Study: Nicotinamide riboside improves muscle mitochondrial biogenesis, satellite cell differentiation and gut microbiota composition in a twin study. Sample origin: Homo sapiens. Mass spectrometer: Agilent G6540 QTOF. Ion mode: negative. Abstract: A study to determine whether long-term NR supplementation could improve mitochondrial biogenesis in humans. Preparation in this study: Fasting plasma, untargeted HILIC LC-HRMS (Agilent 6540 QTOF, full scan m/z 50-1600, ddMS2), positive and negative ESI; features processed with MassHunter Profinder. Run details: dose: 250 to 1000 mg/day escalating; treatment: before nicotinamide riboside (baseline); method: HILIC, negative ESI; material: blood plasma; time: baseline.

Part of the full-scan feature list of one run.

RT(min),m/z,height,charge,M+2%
11.67,476.995,1.3e3,-,-
11.67,831.002,1.3e3,-,-
11.67,885.005,1.1e3,-,-
11.67,909.009,1.0e3,-,-
11.67,1027.009,9.1e2,-,-
11.67,933.005,9.1e2,-,-
11.68,690.993,1.2e3,-,-
11.68,761.002,1.2e3,-,-
11.68,304.991,1.1e3,-,-
11.68,894.998,9.7e2,-,-
11.68,965.007,9.6e2,-,-
11.69,380.993,1.5e3,-,-
11.69,659.001,1.3e3,-,-
11.69,656.992,1.2e3,-,-
11.69,113.989,1.1e3,-,-
11.69,293.176,9.1e2,-,-
11.70,721.000,1.3e3,-,-
11.70,1035.006,1.1e3,-,-
11.71,334.991,1.2e3,-,-
11.72,236.983,1.2e3,-,-
11.72,867.005,1.1e3,-,-
11.72,310.994,1.0e3,-,-
11.73,378.996,1.5e3,-,-
11.73,559.002,1.3e3,-,-
11.73,723.000,1.3e3,-,-
11.73,821.005,1.1e3,-,-
11.73,785.011,1.1e3,-,-
11.74,607.001,1.3e3,-,-
11.74,869.005,1.2e3,-,-
11.74,238.996,1.2e3,-,-
11.74,757.004,1.2e3,-,-
11.74,638.993,1.1e3,-,-
11.74,923.011,1.0e3,-,-
11.74,927.006,9.4e2,-,-
11.75,631.001,1.4e3,-,-
11.75,242.988,1.4e3,-,-
11.75,312.991,1.4e3,-,-
11.75,274.990,1.4e3,-,-
11.75,442.991,1.3e3,-,-
11.75,304.996,1.2e3,-,-
11.76,388.996,1.3e3,-,-
11.76,370.999,1.2e3,-,-
11.76,859.004,1.2e3,-,-
11.76,650.999,1.2e3,-,-
11.76,843.009,1.0e3,1,-
11.77,729.002,1.2e3,-,-
11.77,212.997,1.2e3,-,-
11.77,240.991,1.2e3,-,-
11.77,879.008,1.0e3,-,-
11.78,402.992,1.4e3,-,-
11.78,606.997,1.3e3,-,-
11.78,767.001,1.2e3,-,-
11.78,817.002,1.2e3,-,-
11.78,903.011,1.1e3,-,-
11.80,1017.008,1.0e3,-,-
11.81,410.995,1.4e3,-,-
11.81,226.993,1.3e3,-,-
11.81,712.999,1.2e3,-,-
11.81,877.006,1.1e3,-,-
11.81,963.006,9.5e2,-,-
11.82,649.002,1.3e3,-,-
11.82,835.006,1.0e3,-,-
11.82,905.005,1.0e3,-,-
11.83,366.993,1.4e3,-,-
11.83,462.998,1.3e3,-,-
11.83,634.992,1.2e3,-,-
11.83,330.992,1.0e3,-,-
11.83,889.005,1.0e3,-,-
11.84,384.994,1.4e3,-,-
11.84,543.000,1.4e3,-,-
11.84,917.000,1.0e3,-,-
11.84,985.007,9.4e2,-,-
11.84,1005.007,9.2e2,-,-
11.84,943.020,9.1e2,-,-
11.85,588.996,1.4e3,-,-
11.85,412.995,1.4e3,-,-
11.85,322.991,1.4e3,-,-
11.85,903.004,9.1e2,-,-
11.86,480.991,1.4e3,-,-
11.86,787.003,1.4e3,-,-
11.86,661.003,1.4e3,-,-
11.86,939.007,1.3e3,-,-
11.86,364.997,1.3e3,-,-
11.86,725.000,1.2e3,-,-
11.86,284.996,1.2e3,-,-
11.86,861.007,1.1e3,-,-
11.86,897.000,1.1e3,-,-
11.86,847.000,1.0e3,-,-
11.86,290.996,1.0e3,-,-
11.86,819.013,9.8e2,-,-
11.87,292.986,1.4e3,-,-
11.87,865.006,1.4e3,-,-
11.87,520.998,1.3e3,-,-
11.87,278.990,1.2e3,-,-
11.87,815.004,1.1e3,-,-
11.87,328.992,1.1e3,-,-
11.87,692.995,1.1e3,-,-
11.87,744.988,1.0e3,-,-
11.88,691.008,1.4e3,-,-
11.88,246.984,1.0e3,-,-
11.88,895.005,9.9e2,-,-
11.88,937.009,9.2e2,-,-
11.88,957.000,9.2e2,-,-
11.88,913.015,9.2e2,-,-
11.89,716.995,1.3e3,-,-
11.89,240.991,1.2e3,-,-
11.89,751.006,1.1e3,-,-
11.89,893.008,1.1e3,-,-
11.90,620.998,1.4e3,-,-
11.90,739.000,1.4e3,-,-
11.90,833.005,1.1e3,-,-
11.90,879.002,1.0e3,-,-
11.91,524.997,1.5e3,-,-
11.91,676.995,1.2e3,-,-
11.91,254.989,1.0e3,-,-
11.91,907.007,9.4e2,-,-
11.92,528.996,1.4e3,-,-
11.92,298.996,1.4e3,-,-
11.92,735.002,1.3e3,-,-
11.92,883.007,1.2e3,-,-
11.92,320.997,1.1e3,-,-
11.92,847.015,1.1e3,-,-
11.92,242.990,1.0e3,-,-
11.92,897.010,9.7e2,-,-
11.93,705.000,1.4e3,-,-
11.93,811.005,1.3e3,-,-
11.93,855.004,1.1e3,-,-
11.94,502.999,1.5e3,-,-
11.94,717.001,1.4e3,-,-
11.94,689.001,1.4e3,-,-
11.94,843.005,1.3e3,-,-
11.95,259.000,1.4e3,-,-
11.95,568.998,1.4e3,-,-
11.95,540.990,1.4e3,-,-
11.95,396.996,1.2e3,-,-
11.95,296.992,1.1e3,-,-
11.95,925.001,9.4e2,-,-
11.95,1001.004,9.3e2,-,-
11.95,891.002,9.2e2,-,-
11.96,753.004,1.4e3,-,-
11.96,526.991,1.3e3,-,-
11.96,901.010,9.7e2,-,-
11.96,1025.009,9.6e2,-,-
11.96,931.008,9.5e2,-,-
11.96,887.014,9.2e2,-,-
11.97,740.999,1.2e3,-,-
11.97,815.009,1.1e3,-,-
11.97,916.997,9.8e2,-,-
11.98,282.997,1.4e3,-,-
11.98,771.006,1.4e3,-,-
11.98,291.001,1.1e3,-,-
11.98,775.004,1.1e3,-,-
11.98,915.003,9.4e2,-,-
11.99,653.004,1.5e3,-,-
11.99,474.991,1.2e3,-,-
12.00,334.991,1.4e3,-,-
12.00,312.991,1.3e3,-,-
12.00,847.002,1.2e3,-,-
12.00,757.001,1.2e3,-,-
12.00,807.005,1.1e3,-,-
12.00,670.995,1.1e3,-,-
12.00,293.176,1.0e3,-,-
12.01,384.996,1.4e3,-,-
12.01,625.000,1.3e3,-,-
12.01,330.992,1.2e3,-,-
12.01,608.996,1.2e3,-,-
12.01,292.987,1.1e3,-,-
12.01,224.996,9.7e2,-,-
12.02,288.996,1.4e3,-,-
12.03,824.998,9.6e2,-,-
12.05,266.990,1.1e3,-,-
12.05,304.993,1.0e3,-,-
12.05,955.006,9.9e2,-,-
12.06,492.996,1.5e3,-,-
12.06,589.001,1.3e3,-,-
12.06,961.001,9.9e2,-,-
12.07,258.997,1.4e3,-,-
12.07,929.004,1.1e3,-,-
12.08,805.002,1.3e3,-,-
12.08,330.996,1.3e3,-,-
12.08,891.013,9.9e2,-,-
12.08,212.996,9.7e2,-,-
12.08,866.997,9.1e2,-,-
12.09,230.987,1.4e3,-,-
12.09,537.002,1.4e3,-,-
12.09,729.006,1.4e3,-,-
12.09,320.993,1.4e3,-,-
12.09,292.990,1.3e3,-,-
12.09,487.003,1.2e3,-,-
12.09,286.988,1.2e3,-,-
12.09,905.010,1.0e3,-,-
12.10,278.991,1.2e3,-,-
12.10,948.996,9.4e2,-,-
12.11,380.994,1.3e3,-,-
12.11,723.001,1.1e3,-,-
12.11,773.010,1.0e3,-,-
12.11,919.006,9.4e2,-,-
12.12,552.995,1.3e3,-,-
12.12,734.996,1.1e3,-,-
12.12,556.992,1.1e3,-,-
12.12,328.997,1.0e3,-,-
12.13,464.996,1.4e3,-,-
12.13,594.997,1.4e3,-,-
12.13,865.001,1.2e3,-,-
12.13,799.005,1.1e3,-,-
12.14,542.997,1.4e3,-,-
12.14,474.998,1.4e3,-,-
12.14,252.989,1.1e3,-,-
12.14,496.999,1.1e3,-,-
12.14,242.989,9.2e2,-,-
12.15,320.998,1.5e3,-,-
12.15,673.002,1.4e3,-,-
12.15,306.994,1.3e3,-,-
12.15,742.999,1.2e3,-,-
12.15,281.005,1.2e3,-,-
12.15,290.996,1.1e3,-,-
12.15,739.003,1.1e3,-,-
12.15,1079.013,9.4e2,-,-
12.15,1001.008,9.3e2,-,-
12.16,703.001,1.4e3,-,-
12.16,695.004,1.4e3,-,-
12.16,526.998,1.3e3,-,-
12.16,825.002,1.1e3,-,-
12.16,863.000,9.6e2,-,-
12.17,757.006,1.4e3,-,-
12.17,827.004,1.3e3,-,-
12.17,542.992,1.2e3,-,-
12.17,366.993,1.2e3,-,-
12.17,941.010,1.1e3,-,-
12.18,576.997,1.4e3,-,-
12.18,250.994,1.4e3,-,-
12.18,330.991,1.1e3,-,-
12.18,519.002,1.1e3,-,-
12.19,288.996,1.3e3,-,-
12.19,801.004,1.3e3,-,-
12.20,370.993,1.4e3,-,-
12.20,613.002,1.3e3,-,-
12.20,446.991,1.3e3,-,-
12.20,606.993,1.2e3,-,-
12.20,833.007,1.1e3,-,-
12.21,707.001,1.4e3,-,-
12.21,659.006,1.2e3,-,-
12.21,282.995,9.1e2,-,-
12.22,312.992,1.3e3,-,-
12.22,835.013,1.1e3,-,-
12.22,903.011,9.4e2,-,-
12.23,534.999,1.5e3,-,-
12.23,394.987,1.4e3,-,-
12.23,380.997,1.4e3,-,-
12.23,322.992,1.3e3,-,-
12.23,829.001,1.0e3,-,-
12.24,643.002,1.4e3,-,-
12.24,883.010,1.1e3,-,-
12.24,857.005,1.0e3,-,-
12.24,1019.008,1.0e3,-,-
12.25,675.001,1.4e3,-,-
12.25,548.996,1.4e3,-,-
12.25,648.998,1.3e3,-,-
12.25,722.997,9.9e2,-,-
12.26,348.993,1.4e3,-,-
12.26,658.998,1.3e3,-,-
12.26,280.988,1.2e3,-,-
12.27,556.991,1.4e3,-,-
12.28,851.004,1.1e3,-,-
12.28,825.014,9.8e2,-,-
12.29,403.002,1.4e3,-,-
12.29,839.010,1.3e3,-,-
12.29,827.014,1.1e3,-,-
12.29,981.010,9.7e2,-,-
12.29,945.007,9.6e2,-,-
12.30,549.004,1.5e3,-,-
12.30,762.996,1.2e3,-,-
12.30,815.012,1.0e3,-,-
12.31,560.999,1.2e3,-,-
12.32,240.993,1.1e3,-,-
12.33,304.998,1.4e3,-,-
12.33,448.994,1.4e3,-,-
12.33,242.987,1.3e3,-,-
12.35,378.993,1.4e3,-,-
12.35,885.008,1.0e3,-,-
12.36,616.998,1.3e3,-,-
12.37,687.006,1.2e3,-,-
12.37,707.009,1.2e3,-,-
12.37,370.998,1.0e3,-,-
12.38,246.989,1.2e3,-,-
12.38,917.008,9.5e2,-,-
12.39,290.999,1.1e3,-,-
12.39,266.990,1.1e3,-,-
12.40,548.995,1.4e3,-,-
12.40,322.994,1.2e3,-,-
12.40,190.995,1.0e3,-,-
12.41,346.995,1.5e3,-,-
12.41,834.999,9.5e2,-,-
12.42,252.987,1.0e3,-,-
12.42,288.996,1.0e3,-,-
12.43,925.011,1.0e3,-,-
12.44,370.994,1.3e3,-,-
12.44,474.990,1.1e3,-,-
